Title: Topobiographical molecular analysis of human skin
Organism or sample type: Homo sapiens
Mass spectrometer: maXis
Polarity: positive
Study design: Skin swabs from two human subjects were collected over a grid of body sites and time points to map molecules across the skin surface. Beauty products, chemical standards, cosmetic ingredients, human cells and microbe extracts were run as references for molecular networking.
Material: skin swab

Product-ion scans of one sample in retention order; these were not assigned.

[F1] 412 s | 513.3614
511.338	100
510.365	21
497.334	19
495.350	28
456.314	32
455.314	38
411.286	28
397.271	63
371.251	30
339.145	23
292.264	19
245.151	19
240.165	18
223.204	19
205.191	30
175.135	19
119.086	17
101.025	19

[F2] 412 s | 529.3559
529.350	100
527.432	40
527.349	21
526.429	39
511.406	10
510.408	35
509.405	53
431.280	11
413.262	11
397.271	21
328.207	32
327.203	85
315.292	13
271.265	12
248.133	15
221.140	11
177.113	23
133.085	22

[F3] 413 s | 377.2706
377.267	100
375.269	8
335.135	5
281.249	12
270.229	5
258.131	6
238.062	4
237.026	5
213.040	5
195.127	9
193.046	4
189.125	6
147.085	5
137.025	5
133.086	9
131.079	5
117.067	5
95.084	4

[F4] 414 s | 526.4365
510.406	19
509.403	45
444.332	39
443.333	78
413.265	37
397.273	15
355.225	16
327.200	100
275.200	57
221.119	16
209.153	18
143.106	24
133.087	25
131.087	19
127.109	15
123.116	15
109.100	20
107.084	19

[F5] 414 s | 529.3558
527.331	65
526.429	51
511.340	50
455.270	37
454.302	39
453.303	40
451.320	37
439.282	42
427.276	48
414.264	48
413.264	100
397.261	70
388.251	39
387.251	36
328.209	46
327.203	89
313.215	56
147.077	39

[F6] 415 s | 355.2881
331.309	33
285.170	62
276.200	35
265.245	38
265.210	33
263.238	89
252.076	39
246.226	50
245.224	100
222.162	39
203.144	39
187.146	35
169.159	33
160.116	33
149.132	59
129.075	42
117.052	36
95.086	41

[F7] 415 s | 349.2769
349.275	38
347.258	21
333.299	15
332.267	22
331.264	47
261.191	8
231.210	12
225.150	10
211.146	12
205.196	12
199.133	9
153.094	8
152.099	9
151.097	100
149.134	8
139.077	9
133.087	20
113.060	9

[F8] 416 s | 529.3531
529.349	100
527.326	9
511.342	9
509.394	8
471.314	8
454.294	6
439.281	9
413.267	10
398.273	6
397.273	25
388.253	8
387.247	6
329.212	6
327.195	7
281.245	8
233.151	9
217.120	10
195.102	10

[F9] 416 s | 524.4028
509.405	14
445.346	11
444.337	25
443.335	100
413.258	11
327.202	11
255.235	9
227.164	28
209.152	22
201.167	14
174.139	10
167.143	9
147.120	10
143.105	20
135.117	12
133.100	11
123.082	11
119.082	10

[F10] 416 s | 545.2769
545.273	100
543.333	4
505.294	2
467.418	2
466.413	3
465.366	3
441.323	4
429.253	3
397.297	3
387.250	3
335.190	3
329.208	6
317.180	6
313.213	3
291.130	3
286.190	3
229.145	3
142.938	3

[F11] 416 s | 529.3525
529.350	100
527.406	7
527.345	10
509.389	6
493.365	5
471.305	5
455.305	7
453.293	13
439.276	6
413.264	5
398.270	8
397.272	32
387.246	5
355.223	6
327.203	9
313.212	7
301.178	5
217.119	5

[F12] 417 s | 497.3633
497.359	100
495.343	13
494.298	5
479.392	8
463.344	4
421.355	5
371.293	4
303.184	9
281.246	5
275.206	3
273.185	5
267.166	6
261.127	3
243.231	3
229.216	7
133.095	3
125.095	4
91.057	3

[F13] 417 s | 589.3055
589.298	100
587.404	4
570.375	4
569.372	10
552.363	4
551.362	6
546.355	10
528.350	3
511.440	3
510.432	6
485.354	3
470.355	3
469.352	5
299.123	3
282.127	4
239.087	3
227.124	2
142.937	5

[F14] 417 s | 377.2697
377.266	100
375.304	11
375.200	5
336.287	5
330.229	4
321.145	3
297.189	4
284.230	4
251.044	19
151.058	3
150.060	3
149.095	3
139.076	4
123.117	5
122.958	3
121.101	5
111.079	4
109.066	4

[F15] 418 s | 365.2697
365.266	100
363.259	13
344.174	14
339.166	24
321.158	17
319.148	11
303.145	23
285.274	10
285.137	17
283.115	9
253.052	13
252.052	10
251.047	61
152.061	14
144.088	10
133.086	9
119.083	10
109.100	10

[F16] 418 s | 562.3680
560.384	18
559.385	51
540.423	12
515.411	16
487.359	19
483.408	38
482.406	100
466.381	22
465.378	89
329.208	22
305.217	12
287.196	13
286.191	12
281.243	13
265.165	9
243.173	12
201.169	11
133.085	18

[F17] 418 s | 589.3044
589.298	100
570.385	3
569.370	5
551.360	3
546.361	8
528.353	4
510.433	4
510.379	3
509.399	3
509.343	4
485.348	3
470.359	4
469.350	5
303.186	4
282.128	5
239.089	3
142.938	6
127.990	3

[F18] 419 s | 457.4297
455.311	26
441.357	6
421.356	7
359.178	6
352.350	11
247.225	22
230.219	19
229.216	89
212.208	12
211.205	100
193.195	8
191.186	6
171.119	8
153.056	8
137.133	10
123.117	9
109.100	8
95.086	10

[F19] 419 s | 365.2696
365.266	100
363.288	5
363.252	7
339.163	5
329.323	4
328.262	6
321.156	10
303.145	4
285.176	6
285.137	6
283.142	5
252.051	5
251.046	12
202.151	4
201.146	7
191.021	4
167.109	4
147.114	4

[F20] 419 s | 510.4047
510.401	12
494.379	7
493.371	32
455.311	6
256.235	23
255.232	100
203.176	7
201.163	5
159.116	5
149.099	6
147.117	5
143.108	12
133.101	5
133.080	6
125.094	22
119.084	8
110.105	7
107.086	11

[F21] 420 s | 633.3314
633.325	100
630.239	7
553.371	7
529.372	6
514.376	6
513.376	18
469.349	4
307.264	3
287.144	4
283.108	3
265.099	5
243.119	3
239.086	7
221.076	4
195.118	3
195.061	3
193.047	4
142.936	5

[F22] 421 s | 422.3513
405.321	10
364.301	6
326.270	5
257.234	7
256.235	22
255.231	100
242.082	5
239.150	7
235.172	5
228.194	6
195.130	5
177.116	5
148.092	5
141.066	6
133.088	14
131.086	5
123.119	5
121.091	5

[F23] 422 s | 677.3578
677.352	100
675.534	5
675.477	7
626.925	5
576.417	11
575.418	5
559.399	10
558.408	15
557.403	28
513.373	6
365.141	5
309.285	5
287.146	9
239.091	6
236.146	5
221.140	8
215.074	5
131.086	5

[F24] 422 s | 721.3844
721.376	100
719.531	8
719.420	5
642.480	5
621.449	5
620.444	12
602.436	13
601.430	26
379.967	5
377.265	27
365.267	8
311.291	8
309.274	6
257.158	5
254.157	5
190.116	5
143.112	5
133.086	7

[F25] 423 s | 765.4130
765.404	100
763.864	9
763.466	24
762.494	14
761.517	10
665.480	11
664.465	24
647.468	9
646.448	14
645.456	12
601.427	11
457.257	8
453.299	9
406.228	8
334.157	10
297.210	8
271.188	8
133.087	8

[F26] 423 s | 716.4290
714.480	11
714.420	12
713.516	9
713.449	9
699.406	12
635.403	9
620.447	44
619.441	100
601.428	19
377.262	13
361.226	8
343.972	10
339.723	10
311.295	10
263.239	11
210.120	10
134.097	8
133.084	14

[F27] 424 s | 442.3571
442.353	20
440.317	17
439.314	21
424.344	12
407.258	10
297.245	15
206.142	14
204.089	14
189.134	17
188.129	100
159.120	10
151.092	10
149.132	16
125.133	11
113.058	10
107.084	9
102.055	9
101.061	9

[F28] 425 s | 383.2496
368.387	100
362.758	8
362.264	10
324.334	8
307.132	9
292.230	8
275.203	10
263.109	8
246.123	10
219.079	11
193.127	7
143.097	8
123.117	10
118.063	8
113.136	8
109.071	9
108.842	7
107.070	29

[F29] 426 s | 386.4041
386.399	100
373.077	4
369.390	22
369.162	4
368.388	74
368.315	7
351.388	5
350.379	12
333.349	4
263.274	4
231.135	4
221.232	4
179.175	4
141.975	5
119.048	4
109.100	4
108.073	4
107.080	4

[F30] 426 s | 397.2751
397.271	100
395.367	13
331.164	6
327.169	6
308.144	6
303.288	18
229.114	6
228.158	5
205.164	6
149.139	6
149.000	5
145.101	5
133.105	7
117.073	9
115.054	5
109.102	6
107.071	17
93.072	6

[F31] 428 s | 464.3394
464.334	100
462.358	7
449.378	15
429.289	8
393.270	10
314.256	8
253.163	7
230.178	7
207.173	10
189.168	11
165.090	15
155.105	9
149.134	9
123.117	7
119.083	12
107.076	7
105.070	12
97.066	7

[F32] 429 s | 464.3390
464.333	100
462.326	7
462.070	4
449.386	4
331.282	4
298.232	4
209.050	4
208.217	3
207.165	4
185.030	5
183.104	4
169.086	4
147.114	3
145.105	4
136.151	3
125.099	4
119.087	4
99.045	3

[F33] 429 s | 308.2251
255.100	7
203.108	5
180.073	9
179.071	100
177.054	5
162.063	6
161.096	48
161.060	100
146.073	8
135.044	54
134.067	5
133.064	20
118.078	9
118.041	7
105.071	10
103.055	4

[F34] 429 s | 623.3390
608.451	13
607.442	19
465.267	10
415.249	11
371.235	9
337.098	13
335.260	10
333.143	48
329.159	10
325.276	11
315.184	16
314.181	29
313.177	100
295.058	10
281.246	39
177.113	15
161.100	15
111.071	14

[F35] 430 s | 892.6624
892.653	100
889.426	7
852.592	6
730.352	6
640.322	6
639.297	8
601.345	7
467.242	5
376.232	5
290.167	5
265.161	5
204.109	5
189.161	5
173.010	6
141.019	5
133.086	5
133.067	5
121.106	5

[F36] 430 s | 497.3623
497.361	100
495.339	12
494.317	4
481.387	4
479.351	4
477.355	6
457.326	5
429.224	4
350.267	4
333.209	5
296.172	5
262.159	4
258.249	4
237.222	6
149.139	4
135.045	4
126.095	4
125.986	4

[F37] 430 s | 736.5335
736.526	100
733.574	5
732.582	8
593.377	3
563.381	4
499.332	3
454.231	3
447.268	3
424.767	3
409.279	3
331.209	3
311.297	4
210.117	3
203.142	3
175.130	3
175.101	3
170.000	3
132.069	3

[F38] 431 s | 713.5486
640.438	5
386.387	9
367.266	8
347.280	6
331.223	6
291.214	6
290.243	7
289.236	12
270.837	7
249.204	6
233.174	14
232.197	14
231.194	61
175.132	10
174.155	21
173.153	100
117.091	14
115.112	23

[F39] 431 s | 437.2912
437.286	100
435.301	20
421.335	9
332.168	6
241.220	5
231.089	5
221.161	5
206.119	5
205.207	5
203.180	6
155.057	5
137.129	5
133.098	8
128.058	5
121.063	5
109.069	5
107.053	5
106.052	5

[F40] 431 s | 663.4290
661.441	16
624.449	3
595.397	3
371.063	3
359.252	4
355.272	4
354.267	20
353.265	100
351.156	3
339.744	3
335.253	4
334.271	5
334.148	9
333.269	6
333.146	25
295.196	5
293.179	4
132.119	3

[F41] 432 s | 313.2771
311.164	100
255.101	5
203.106	3
177.054	4
162.101	8
161.096	40
146.072	6
136.048	6
135.044	48
118.078	10
117.070	3
105.069	5

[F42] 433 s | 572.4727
537.001	4
431.113	4
371.220	4
292.197	7
291.195	24
283.279	4
282.281	14
279.230	6
261.215	4
180.074	11
179.070	100
177.112	5
162.063	14
161.060	74
149.096	5
135.044	5
133.064	29
117.073	5

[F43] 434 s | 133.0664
133.065	100
131.091	6
119.043	8
118.042	24
115.054	5
105.071	13
103.053	7
90.046	7

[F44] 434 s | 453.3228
453.317	100
451.303	6
435.353	9
409.294	7
407.346	11
371.298	7
370.295	17
369.295	22
351.338	7
339.231	8
280.269	6
239.148	14
216.181	7
179.069	10
161.064	7
159.109	7
143.085	10
95.084	6

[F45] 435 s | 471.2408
471.236	100
469.314	3
469.298	3
457.366	2
435.315	3
421.353	2
411.336	4
399.283	3
391.278	2
279.233	3
202.177	3
199.167	3
175.148	2
172.118	2
161.134	3
155.112	2
147.115	4
133.104	3

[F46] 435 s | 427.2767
425.275	12
411.175	21
384.194	8
348.316	24
347.316	100
285.280	8
282.280	8
206.133	14
195.129	8
188.127	31
173.034	7
152.099	12
151.097	71
133.088	31
124.990	7
124.123	8
113.132	7
89.061	10

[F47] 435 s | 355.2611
355.261	100
353.246	38
340.709	6
340.289	9
339.289	28
331.305	7
266.255	10
265.250	50
247.242	21
228.137	7
179.067	7
153.128	6
141.163	6
135.118	23
111.117	7
110.101	6
109.105	6
95.084	10

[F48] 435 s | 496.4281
496.424	18
494.152	17
493.321	25
450.263	19
449.261	21
418.240	27
414.321	19
381.266	16
369.296	18
309.187	16
284.176	20
283.174	100
213.178	16
177.110	35
173.138	17
143.107	28
125.095	16
105.072	16

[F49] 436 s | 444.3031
442.350	8
442.297	12
441.301	6
423.134	6
413.308	12
384.335	6
355.266	14
348.319	35
347.315	100
207.157	6
188.128	24
185.089	6
151.094	14
135.116	9
133.083	10
111.084	5
105.069	5
95.049	6

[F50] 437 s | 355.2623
355.260	100
353.272	8
353.238	9
339.291	13
338.279	6
336.257	6
313.291	9
298.204	6
265.252	18
247.238	12
237.164	6
212.056	6
167.145	7
165.164	12
135.115	8
132.101	11
129.073	6
109.104	7

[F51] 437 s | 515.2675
515.261	100
513.355	34
512.342	3
470.225	3
455.317	4
436.408	6
411.300	4
398.281	5
397.271	5
347.253	3
313.280	3
259.129	4
250.083	4
239.150	4
142.940	5
125.099	5
105.037	3
101.060	3

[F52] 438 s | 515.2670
515.263	100
513.355	14
456.305	1
455.310	3
437.413	1
436.396	3
435.376	1
435.300	3
411.299	3
398.268	2
397.272	3
391.336	2
381.276	2
240.146	1
183.098	1
177.093	3
159.079	1
142.938	4

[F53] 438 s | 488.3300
485.349	5
408.366	4
393.347	4
392.344	33
391.342	100
243.232	5
225.222	4
195.122	10

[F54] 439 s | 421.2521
402.202	6
384.195	46
339.283	9
334.164	7
299.161	7
269.244	11
267.179	7
252.095	8
251.087	14
250.087	100
235.209	10
233.073	7
232.077	21
209.105	9
205.086	8
204.077	7
202.066	7
187.153	7

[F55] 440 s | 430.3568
428.303	19
428.268	13
427.308	14
412.309	12
411.167	11
271.197	10
234.198	9
206.136	28
204.174	8
191.184	8
189.132	15
188.128	100
173.082	9
143.088	8
133.106	15
121.107	11
115.064	10
91.055	10

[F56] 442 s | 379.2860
377.323	48
376.782	40
376.757	38
360.297	40
335.158	48
267.254	35
250.084	100
244.144	40
235.209	35
232.077	70
204.081	73
203.072	35
178.084	38
176.065	52
139.076	35
119.087	37
112.026	41
104.051	33

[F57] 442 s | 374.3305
353.708	8
340.291	15
339.290	51
339.217	13
295.261	24
269.246	13
266.256	49
265.253	100
247.242	45
207.134	8
201.163	8
191.177	14
167.139	8
151.157	8
135.117	18
113.098	8
109.105	18
104.852	8

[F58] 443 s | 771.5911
770.016	8
768.454	8
397.187	8
289.242	12
265.159	9
243.154	11
233.172	12
232.199	10
231.195	58
221.141	13
177.114	16
175.132	10
174.156	9
173.154	100
155.103	10
133.085	16
117.092	10
115.110	21

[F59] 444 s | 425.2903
425.287	100
423.344	5
423.308	11
384.199	9
348.170	4
316.304	4
281.115	4
278.193	4
255.074	3
241.192	4
197.134	4
191.107	4
186.107	4
175.141	4
142.105	4
112.010	4
111.081	4
110.105	4

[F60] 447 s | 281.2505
264.240	34
263.237	100
246.230	41
245.225	96
221.225	29
189.163	24
179.141	24
175.150	27
165.126	26
163.148	32
161.133	21
147.118	31
133.103	27
123.117	27
119.087	34
111.118	30
109.102	30
97.100	25

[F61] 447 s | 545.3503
545.343	100
543.317	19
463.365	9
414.245	10
355.230	12
327.232	19
325.153	12
313.214	17
311.144	30
304.204	9
287.197	11
263.238	23
243.171	11
227.231	9
179.178	16
158.010	10
146.098	9
123.041	32

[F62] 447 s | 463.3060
463.304	100
461.327	5
461.280	4
446.325	3
445.303	4
444.164	3
383.308	4
376.167	4
371.209	4
321.145	4
317.301	3
313.272	4
295.260	6
235.053	4
201.157	4
169.146	3
165.055	4
121.101	3

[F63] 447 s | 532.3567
530.352	20
529.345	30
471.304	9
453.396	12
452.394	21
439.287	9
437.371	11
436.374	36
435.368	100
398.275	11
397.271	22
363.220	11
327.227	16
315.231	8
309.278	35
263.236	10
239.148	10
133.086	9

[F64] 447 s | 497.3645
497.360	100
495.339	32
494.413	4
494.350	4
481.358	6
480.346	6
479.388	8
439.315	4
411.289	4
381.276	5
379.253	4
285.281	4
283.169	4
255.234	6
205.005	3
156.154	4
133.082	3
112.085	5

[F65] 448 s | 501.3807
501.378	100
499.369	34
499.317	12
498.365	31
414.290	5
398.285	6
365.288	6
321.170	8
313.277	5
293.172	5
283.156	5
235.236	6
210.112	5
185.100	6
129.057	6
117.091	6
114.062	6
112.092	6

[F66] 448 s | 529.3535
529.350	100
527.337	15
452.392	19
436.367	7
435.362	13
397.271	36
331.226	9
309.273	8
287.201	16
269.214	7
259.132	7
246.117	6
217.199	7
217.141	7
217.120	9
217.093	7
206.088	7
121.043	6

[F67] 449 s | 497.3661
497.360	100
495.342	16
480.397	5
480.342	5
479.391	14
479.356	5
465.330	4
411.200	5
345.238	6
329.303	6
327.231	4
285.281	6
283.178	5
247.166	6
207.105	7
175.156	4
147.118	4
121.069	4

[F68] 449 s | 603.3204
603.315	100
601.406	1
601.268	1
524.448	2
523.418	2
523.357	2
499.358	3
484.366	2
483.364	5
479.394	1
435.304	2
391.281	2
348.247	1
347.252	2
334.161	2
239.086	2
151.031	1
142.938	6

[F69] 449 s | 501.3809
501.376	100
499.368	32
498.360	56
481.396	7
481.361	7
308.296	10
259.173	7
245.151	7
241.183	8
215.179	7
210.117	7
199.149	7
195.113	8
183.173	7
177.164	7
175.114	7
108.080	8
101.095	8

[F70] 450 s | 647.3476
647.341	100
568.474	1
567.439	1
567.381	1
543.382	2
529.399	1
528.394	5
527.391	13
347.250	2
287.145	1
283.112	2
265.169	1
239.086	3
195.062	1
193.046	1
151.033	1
146.090	1
142.937	5

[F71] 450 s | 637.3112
637.305	100
635.474	6
587.430	6
582.246	7
581.248	18
541.350	4
393.091	13
337.025	25
260.987	5
254.979	4
239.047	5
227.045	5
175.015	8
163.017	4
147.118	9
145.107	4
141.071	5
96.089	4

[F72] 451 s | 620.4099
620.403	5
617.455	5
617.420	5
545.400	26
542.456	8
541.452	43
540.447	100
525.428	5
524.424	20
523.422	53
479.399	7
353.315	4
344.218	4
213.131	4
195.210	4
161.129	4
133.086	7
100.088	5

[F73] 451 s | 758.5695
758.560	94
757.031	8
756.535	16
756.029	16
755.528	16
747.003	9
743.550	13
742.536	9
741.540	26
691.378	14
678.487	8
677.478	14
664.528	8
633.461	15
353.215	8
284.268	21
283.263	100
177.111	9

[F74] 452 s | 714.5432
714.535	100
712.510	5
711.498	5
698.520	10
697.511	15
647.347	3
635.462	4
634.455	9
633.455	28
590.435	3
589.429	16
459.371	4
295.895	3
285.272	5
284.265	28
283.262	94
221.138	4
133.088	5
